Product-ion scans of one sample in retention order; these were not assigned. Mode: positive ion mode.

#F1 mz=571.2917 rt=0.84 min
productMz 88.021 | y 57
productMz 136.072 | y 30
productMz 196.089 | y 59
productMz 235.101 | y 31
productMz 237.115 | y 30
productMz 255.142 | y 39
productMz 260.133 | y 35
productMz 279.132 | y 48
productMz 321.185 | y 37
productMz 322.166 | y 44
productMz 339.195 | y 100
productMz 342.210 | y 39
productMz 350.162 | y 41
productMz 367.190 | y 43
productMz 368.195 | y 32
productMz 370.187 | y 59
productMz 394.194 | y 60
productMz 455.237 | y 44

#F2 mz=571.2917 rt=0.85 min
productMz 94.038 | y 24
productMz 137.073 | y 28
productMz 150.087 | y 38
productMz 167.022 | y 42
productMz 220.077 | y 28
productMz 261.122 | y 33
productMz 265.127 | y 34
productMz 278.140 | y 39
productMz 296.150 | y 36
productMz 306.173 | y 32
productMz 310.146 | y 31
productMz 321.182 | y 50
productMz 322.170 | y 73
productMz 332.154 | y 41
productMz 339.195 | y 100
productMz 351.169 | y 24
productMz 367.203 | y 26
productMz 370.191 | y 34

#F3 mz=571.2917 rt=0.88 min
productMz 82.061 | y 64
productMz 117.047 | y 30
productMz 122.054 | y 36
productMz 179.075 | y 41
productMz 196.092 | y 70
productMz 219.106 | y 69
productMz 241.108 | y 32
productMz 254.144 | y 100
productMz 261.120 | y 89
productMz 296.161 | y 72
productMz 321.185 | y 65
productMz 324.153 | y 44
productMz 339.197 | y 86
productMz 350.181 | y 38
productMz 375.197 | y 40
productMz 412.195 | y 78
productMz 437.227 | y 74
productMz 455.238 | y 44

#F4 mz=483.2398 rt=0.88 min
productMz 69.033 | y 100
productMz 70.062 | y 92
productMz 77.038 | y 31
productMz 82.065 | y 78
productMz 82.074 | y 32
productMz 95.035 | y 41
productMz 95.045 | y 27
productMz 98.028 | y 72
productMz 109.051 | y 40
productMz 131.058 | y 20
productMz 137.071 | y 37
productMz 153.887 | y 28
productMz 158.032 | y 23
productMz 193.997 | y 29
productMz 239.098 | y 19
productMz 281.105 | y 19
productMz 325.161 | y 33
productMz 353.214 | y 40

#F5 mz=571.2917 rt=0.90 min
productMz 150.057 | y 28
productMz 150.091 | y 28
productMz 152.070 | y 36
productMz 153.090 | y 41
productMz 196.089 | y 43
productMz 201.137 | y 36
productMz 203.085 | y 43
productMz 212.103 | y 44
productMz 236.137 | y 40
productMz 254.143 | y 31
productMz 264.125 | y 55
productMz 295.118 | y 53
productMz 324.136 | y 78
productMz 339.190 | y 100
productMz 350.161 | y 49
productMz 368.162 | y 34
productMz 377.180 | y 29
productMz 455.251 | y 45

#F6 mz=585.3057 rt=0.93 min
productMz 86.059 | y 100
productMz 155.075 | y 26
productMz 158.030 | y 42
productMz 193.086 | y 25
productMz 205.095 | y 31
productMz 220.113 | y 28
productMz 254.139 | y 27
productMz 277.150 | y 23
productMz 296.153 | y 42
productMz 309.140 | y 36
productMz 322.181 | y 53
productMz 323.164 | y 39
productMz 339.197 | y 92
productMz 349.184 | y 19
productMz 367.183 | y 74
productMz 426.210 | y 19
productMz 437.231 | y 18
productMz 453.256 | y 18

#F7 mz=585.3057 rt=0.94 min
productMz 69.034 | y 39
productMz 99.045 | y 40
productMz 111.981 | y 40
productMz 209.086 | y 36
productMz 223.149 | y 36
productMz 236.131 | y 63
productMz 248.128 | y 41
productMz 254.146 | y 65
productMz 278.150 | y 51
productMz 288.125 | y 38
productMz 296.157 | y 41
productMz 322.158 | y 46
productMz 333.149 | y 54
productMz 339.194 | y 100
productMz 367.193 | y 47
productMz 368.182 | y 45
productMz 394.194 | y 40
productMz 429.196 | y 40

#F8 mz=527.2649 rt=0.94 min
productMz 68.055 | y 40
productMz 69.034 | y 31
productMz 73.066 | y 50
productMz 83.046 | y 73
productMz 84.084 | y 100
productMz 85.026 | y 29
productMz 94.065 | y 68
productMz 112.074 | y 55
productMz 127.962 | y 69
productMz 137.061 | y 86
productMz 170.059 | y 65
productMz 175.098 | y 42
productMz 179.111 | y 66
productMz 206.037 | y 54
productMz 209.975 | y 30
productMz 223.071 | y 33
productMz 266.134 | y 95
productMz 281.130 | y 42

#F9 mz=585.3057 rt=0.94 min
productMz 112.073 | y 33
productMz 127.041 | y 33
productMz 134.096 | y 35
productMz 195.074 | y 42
productMz 197.127 | y 49
productMz 203.096 | y 47
productMz 237.111 | y 62
productMz 264.128 | y 44
productMz 278.142 | y 98
productMz 305.139 | y 36
productMz 307.119 | y 36
productMz 321.189 | y 79
productMz 322.172 | y 57
productMz 324.140 | y 39
productMz 339.193 | y 100
productMz 350.159 | y 38
productMz 393.207 | y 57
productMz 438.245 | y 31

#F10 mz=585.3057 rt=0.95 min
productMz 95.021 | y 83
productMz 112.058 | y 58
productMz 162.083 | y 62
productMz 179.049 | y 100
productMz 202.077 | y 58
productMz 221.094 | y 52
productMz 236.094 | y 67
productMz 237.082 | y 76
productMz 278.114 | y 55
productMz 280.046 | y 45
productMz 282.974 | y 52
productMz 296.115 | y 54
productMz 323.131 | y 49
productMz 339.155 | y 50
productMz 438.151 | y 48
productMz 455.181 | y 64
productMz 466.170 | y 64
productMz 469.201 | y 54

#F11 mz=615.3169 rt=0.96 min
productMz 139.958 | y 46
productMz 167.054 | y 42
productMz 196.058 | y 50
productMz 265.077 | y 38
productMz 288.089 | y 45
productMz 297.115 | y 48
productMz 310.085 | y 38
productMz 321.139 | y 54
productMz 322.122 | y 47
productMz 323.114 | y 52
productMz 339.149 | y 100
productMz 349.130 | y 57
productMz 367.135 | y 39
productMz 370.152 | y 51
productMz 393.158 | y 57
productMz 420.138 | y 41
productMz 499.190 | y 39
productMz 519.679 | y 35

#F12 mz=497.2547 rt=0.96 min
productMz 57.024 | y 66
productMz 69.022 | y 70
productMz 70.036 | y 57
productMz 70.052 | y 29
productMz 72.035 | y 19
productMz 81.005 | y 100
productMz 83.047 | y 33
productMz 84.065 | y 25
productMz 84.947 | y 27
productMz 93.055 | y 28
productMz 160.027 | y 31
productMz 168.050 | y 28
productMz 223.002 | y 32
productMz 223.065 | y 23
productMz 236.098 | y 40
productMz 274.043 | y 30
productMz 279.106 | y 19
productMz 367.129 | y 15

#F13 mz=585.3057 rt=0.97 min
productMz 88.062 | y 44
productMz 111.025 | y 57
productMz 184.112 | y 53
productMz 186.077 | y 46
productMz 196.050 | y 44
productMz 239.098 | y 43
productMz 273.944 | y 52
productMz 279.085 | y 47
productMz 294.105 | y 50
productMz 296.110 | y 49
productMz 304.116 | y 88
productMz 308.100 | y 45
productMz 339.149 | y 100
productMz 339.166 | y 58
productMz 378.112 | y 43
productMz 421.139 | y 44
productMz 451.175 | y 47
productMz 469.195 | y 44

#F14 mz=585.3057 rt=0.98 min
productMz 70.035 | y 83
productMz 86.057 | y 45
productMz 87.041 | y 52
productMz 136.067 | y 65
productMz 140.062 | y 74
productMz 140.101 | y 51
productMz 153.090 | y 36
productMz 166.977 | y 46
productMz 196.089 | y 43
productMz 235.102 | y 39
productMz 296.159 | y 43
productMz 322.183 | y 47
productMz 339.194 | y 100
productMz 353.203 | y 83
productMz 366.192 | y 40
productMz 384.201 | y 54
productMz 427.231 | y 42
productMz 441.226 | y 39

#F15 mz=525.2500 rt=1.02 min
productMz 69.032 | y 100
productMz 71.048 | y 24
productMz 81.068 | y 26
productMz 84.077 | y 27
productMz 86.058 | y 46
productMz 87.040 | y 27
productMz 94.064 | y 19
productMz 95.046 | y 29
productMz 101.055 | y 34
productMz 112.074 | y 39
productMz 134.079 | y 19
productMz 136.073 | y 16
productMz 139.067 | y 18
productMz 149.064 | y 19
productMz 204.115 | y 22
productMz 273.134 | y 14
productMz 306.152 | y 15
productMz 332.168 | y 19

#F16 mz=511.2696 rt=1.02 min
productMz 53.039 | y 64
productMz 56.056 | y 22
productMz 69.031 | y 23
productMz 82.063 | y 43
productMz 83.047 | y 55
productMz 96.043 | y 34
productMz 108.047 | y 23
productMz 116.106 | y 32
productMz 140.945 | y 100
productMz 150.049 | y 64
productMz 160.995 | y 40
productMz 180.115 | y 45
productMz 221.884 | y 28
productMz 278.146 | y 33
productMz 282.140 | y 37
productMz 309.969 | y 34
productMz 310.179 | y 29
productMz 367.192 | y 21

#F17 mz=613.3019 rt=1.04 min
productMz 86.057 | y 21
productMz 113.033 | y 21
productMz 143.062 | y 30
productMz 150.193 | y 29
productMz 195.087 | y 26
productMz 265.109 | y 21
productMz 267.129 | y 52
productMz 282.135 | y 30
productMz 282.175 | y 23
productMz 296.156 | y 19
productMz 304.155 | y 21
productMz 321.180 | y 100
productMz 350.174 | y 22
productMz 394.195 | y 40
productMz 419.214 | y 24
productMz 420.196 | y 22
productMz 437.228 | y 51
productMz 438.240 | y 28

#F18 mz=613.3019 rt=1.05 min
productMz 104.066 | y 42
productMz 112.091 | y 46
productMz 136.076 | y 75
productMz 149.071 | y 36
productMz 165.103 | y 100
productMz 180.100 | y 45
productMz 205.092 | y 54
productMz 218.129 | y 36
productMz 237.129 | y 44
productMz 241.109 | y 42
productMz 281.165 | y 38
productMz 283.122 | y 91
productMz 295.124 | y 36
productMz 321.187 | y 80
productMz 349.194 | y 62
productMz 376.204 | y 44
productMz 438.220 | y 48
productMz 454.203 | y 37

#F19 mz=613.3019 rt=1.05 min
productMz 69.032 | y 100
productMz 101.003 | y 35
productMz 129.103 | y 35
productMz 151.125 | y 40
productMz 153.060 | y 57
productMz 154.082 | y 87
productMz 165.095 | y 58
productMz 184.100 | y 33
productMz 265.113 | y 47
productMz 281.143 | y 44
productMz 283.127 | y 33
productMz 297.049 | y 37
productMz 311.128 | y 34
productMz 321.183 | y 40
productMz 350.193 | y 34
productMz 352.179 | y 45
productMz 438.240 | y 59
productMz 455.240 | y 61

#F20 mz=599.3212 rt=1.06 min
productMz 66.006 | y 28
productMz 99.089 | y 45
productMz 109.051 | y 21
productMz 150.018 | y 24
productMz 224.131 | y 25
productMz 241.117 | y 41
productMz 254.140 | y 26
productMz 266.066 | y 22
productMz 296.163 | y 23
productMz 304.153 | y 33
productMz 321.185 | y 43
productMz 322.174 | y 30
productMz 339.198 | y 100
productMz 340.208 | y 21
productMz 367.197 | y 27
productMz 404.207 | y 23
productMz 440.217 | y 30
productMz 456.250 | y 31

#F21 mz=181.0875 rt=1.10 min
productMz 51.017 | y 100
productMz 54.025 | y 10
productMz 62.006 | y 7
productMz 63.015 | y 56
productMz 68.041 | y 26
productMz 70.057 | y 64
productMz 74.005 | y 40
productMz 75.014 | y 40
productMz 76.021 | y 24
productMz 77.028 | y 53
productMz 86.006 | y 14
productMz 87.011 | y 20
productMz 92.034 | y 14
productMz 99.011 | y 20
productMz 100.019 | y 32
productMz 102.034 | y 19
productMz 126.030 | y 25
productMz 153.035 | y 12

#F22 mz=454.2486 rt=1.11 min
productMz 57.025 | y 49
productMz 69.065 | y 41
productMz 70.057 | y 100
productMz 81.058 | y 26
productMz 83.053 | y 22
productMz 94.055 | y 29
productMz 113.081 | y 38
productMz 121.041 | y 81
productMz 122.058 | y 60
productMz 126.079 | y 48
productMz 145.054 | y 48
productMz 315.088 | y 12

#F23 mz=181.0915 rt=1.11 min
productMz 50.006 | y 17
productMz 51.017 | y 65
productMz 54.026 | y 25
productMz 63.015 | y 36
productMz 64.014 | y 13
productMz 65.999 | y 19
productMz 70.056 | y 64
productMz 74.007 | y 18
productMz 75.012 | y 70
productMz 76.021 | y 22
productMz 77.029 | y 100
productMz 88.017 | y 21
productMz 98.997 | y 14
productMz 101.025 | y 22
productMz 125.021 | y 32
productMz 127.043 | y 13
productMz 129.039 | y 12
productMz 155.038 | y 20

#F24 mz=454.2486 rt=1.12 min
productMz 69.025 | y 100
productMz 70.055 | y 29
productMz 71.040 | y 18
productMz 78.031 | y 20
productMz 84.074 | y 28
productMz 97.940 | y 17
productMz 99.040 | y 17
productMz 104.987 | y 16
productMz 112.062 | y 11
productMz 169.045 | y 8
productMz 180.081 | y 9
productMz 205.069 | y 35
productMz 266.026 | y 15
productMz 274.123 | y 6

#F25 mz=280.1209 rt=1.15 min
productMz 55.023 | y 26
productMz 67.021 | y 69
productMz 68.027 | y 32
productMz 69.034 | y 41
productMz 91.045 | y 57
productMz 94.028 | y 72
productMz 96.045 | y 88
productMz 106.029 | y 72
productMz 106.040 | y 31
productMz 108.033 | y 47
productMz 115.040 | y 63
productMz 121.035 | y 100
productMz 122.040 | y 39
productMz 123.053 | y 27
productMz 133.022 | y 41
productMz 140.033 | y 52
productMz 176.996 | y 30
productMz 200.071 | y 30

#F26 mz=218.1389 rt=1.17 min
productMz 53.033 | y 10
productMz 54.015 | y 28
productMz 55.022 | y 13
productMz 57.039 | y 12
productMz 67.021 | y 52
productMz 69.034 | y 58
productMz 79.020 | y 7
productMz 80.096 | y 7
productMz 81.021 | y 38
productMz 81.039 | y 12
productMz 92.018 | y 18
productMz 94.028 | y 5
productMz 108.032 | y 100
productMz 119.019 | y 54

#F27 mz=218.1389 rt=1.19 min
productMz 54.026 | y 54
productMz 54.036 | y 44
productMz 55.022 | y 100
productMz 56.026 | y 36
productMz 67.021 | y 43
productMz 67.042 | y 21
productMz 69.036 | y 61
productMz 77.030 | y 62
productMz 79.022 | y 17
productMz 81.025 | y 27
productMz 81.036 | y 31
productMz 91.043 | y 57
productMz 93.019 | y 23
productMz 108.029 | y 83
productMz 117.041 | y 23
productMz 151.033 | y 4

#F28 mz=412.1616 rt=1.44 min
productMz 65.038 | y 11
productMz 67.053 | y 5
productMz 69.033 | y 7
productMz 71.013 | y 19
productMz 91.051 | y 11
productMz 92.024 | y 6
productMz 93.031 | y 8
productMz 106.061 | y 9
productMz 107.034 | y 13
productMz 109.050 | y 11
productMz 134.045 | y 100
productMz 136.063 | y 5
productMz 159.053 | y 11
productMz 165.021 | y 12
productMz 166.018 | y 5
productMz 167.024 | y 11
productMz 182.047 | y 39
productMz 186.048 | y 6

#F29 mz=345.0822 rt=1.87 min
productMz 79.053 | y 100
productMz 94.061 | y 44
productMz 105.065 | y 63
productMz 107.049 | y 38
productMz 108.075 | y 28
productMz 108.980 | y 35
productMz 110.986 | y 29
productMz 117.056 | y 39
productMz 125.069 | y 66
productMz 129.068 | y 52
productMz 144.079 | y 48
productMz 157.082 | y 29
productMz 172.109 | y 84
productMz 181.082 | y 40
productMz 230.081 | y 82
productMz 299.143 | y 43
productMz 300.166 | y 34
productMz 315.184 | y 35

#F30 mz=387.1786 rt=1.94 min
productMz 51.013 | y 7
productMz 65.028 | y 4
productMz 77.027 | y 56
productMz 79.043 | y 38
productMz 91.044 | y 10
productMz 103.042 | y 19
productMz 104.046 | y 3
productMz 105.058 | y 100
productMz 106.063 | y 6

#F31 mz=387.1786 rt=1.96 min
productMz 65.031 | y 6
productMz 77.029 | y 54
productMz 78.031 | y 4
productMz 79.045 | y 59
productMz 91.042 | y 15
productMz 103.042 | y 24
productMz 104.045 | y 4
productMz 105.058 | y 100
productMz 106.060 | y 7

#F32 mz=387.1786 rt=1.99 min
productMz 51.017 | y 4
productMz 77.030 | y 55
productMz 79.046 | y 43
productMz 80.049 | y 3
productMz 91.043 | y 12
productMz 93.058 | y 7
productMz 103.041 | y 19
productMz 104.044 | y 5
productMz 105.058 | y 100
productMz 106.062 | y 8

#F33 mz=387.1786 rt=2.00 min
productMz 51.011 | y 3
productMz 77.026 | y 48
productMz 79.042 | y 40
productMz 80.044 | y 3
productMz 91.041 | y 7
productMz 93.057 | y 4
productMz 103.042 | y 20
productMz 105.057 | y 100
productMz 106.059 | y 10

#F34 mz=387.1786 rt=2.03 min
productMz 51.017 | y 3
productMz 65.032 | y 5
productMz 77.030 | y 40
productMz 79.045 | y 53
productMz 80.047 | y 4
productMz 91.042 | y 11
productMz 103.041 | y 24
productMz 105.058 | y 100
productMz 106.059 | y 5

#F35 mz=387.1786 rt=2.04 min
productMz 65.030 | y 5
productMz 77.030 | y 53
productMz 78.034 | y 3
productMz 79.045 | y 54
productMz 85.015 | y 4
productMz 91.044 | y 4
productMz 103.042 | y 28
productMz 105.057 | y 100
productMz 106.062 | y 7

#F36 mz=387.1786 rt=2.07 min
productMz 51.032 | y 4
productMz 77.052 | y 41
productMz 79.068 | y 38
productMz 91.070 | y 9
productMz 103.072 | y 21
productMz 104.075 | y 7
productMz 105.088 | y 100
productMz 106.092 | y 10

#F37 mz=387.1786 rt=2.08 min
productMz 77.052 | y 50
productMz 78.055 | y 4
productMz 79.068 | y 54
productMz 91.071 | y 5
productMz 103.073 | y 15
productMz 105.088 | y 100
productMz 106.091 | y 10

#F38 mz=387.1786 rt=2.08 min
productMz 77.052 | y 34
productMz 79.068 | y 36
productMz 91.071 | y 5
productMz 103.072 | y 14
productMz 104.075 | y 5
productMz 105.088 | y 100
productMz 106.091 | y 6

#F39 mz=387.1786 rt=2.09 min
productMz 51.031 | y 7
productMz 77.053 | y 40
productMz 79.069 | y 24
productMz 91.071 | y 5
productMz 103.072 | y 23
productMz 105.088 | y 100
productMz 106.092 | y 12

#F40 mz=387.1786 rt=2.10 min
productMz 51.032 | y 7
productMz 77.053 | y 63
productMz 79.069 | y 38
productMz 80.071 | y 5
productMz 91.072 | y 7
productMz 103.073 | y 23
productMz 105.090 | y 100
productMz 106.093 | y 9

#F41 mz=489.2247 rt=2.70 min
productMz 55.053 | y 4
productMz 77.038 | y 13
productMz 79.054 | y 13
productMz 91.052 | y 11
productMz 93.068 | y 4
productMz 103.052 | y 5
productMz 105.069 | y 100
productMz 106.072 | y 7
productMz 119.048 | y 4

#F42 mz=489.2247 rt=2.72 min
productMz 69.034 | y 4
productMz 77.037 | y 17
productMz 79.053 | y 13
productMz 91.053 | y 8
productMz 93.067 | y 3
productMz 103.053 | y 8
productMz 105.069 | y 100
productMz 106.071 | y 6
productMz 119.047 | y 7

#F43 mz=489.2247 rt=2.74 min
productMz 55.054 | y 5
productMz 57.069 | y 3
productMz 69.031 | y 3
productMz 72.083 | y 4
productMz 77.039 | y 14
productMz 79.053 | y 19
productMz 91.053 | y 11
productMz 103.056 | y 10
productMz 105.069 | y 100
productMz 106.071 | y 11
productMz 119.048 | y 6
productMz 218.065 | y 3

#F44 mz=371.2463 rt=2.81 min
productMz 157.085 | y 23
productMz 158.094 | y 10
productMz 181.086 | y 3
productMz 182.092 | y 10
productMz 184.109 | y 15
productMz 325.163 | y 8
productMz 326.177 | y 3
productMz 339.184 | y 100
productMz 340.185 | y 35
productMz 341.192 | y 8

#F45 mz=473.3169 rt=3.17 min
productMz 55.055 | y 4
productMz 57.070 | y 100
productMz 77.040 | y 8
productMz 78.991 | y 4
productMz 79.053 | y 5
productMz 91.054 | y 10
productMz 104.055 | y 6
productMz 119.083 | y 9
productMz 132.090 | y 5
productMz 136.074 | y 6
productMz 137.010 | y 5
productMz 147.115 | y 4
productMz 155.022 | y 43
productMz 156.024 | y 4
productMz 172.078 | y 4
productMz 173.036 | y 14
productMz 249.065 | y 22
productMz 250.071 | y 7

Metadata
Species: Antarctic bacteria
Acquired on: Agilent QTOF
Medium: ISP2
Study: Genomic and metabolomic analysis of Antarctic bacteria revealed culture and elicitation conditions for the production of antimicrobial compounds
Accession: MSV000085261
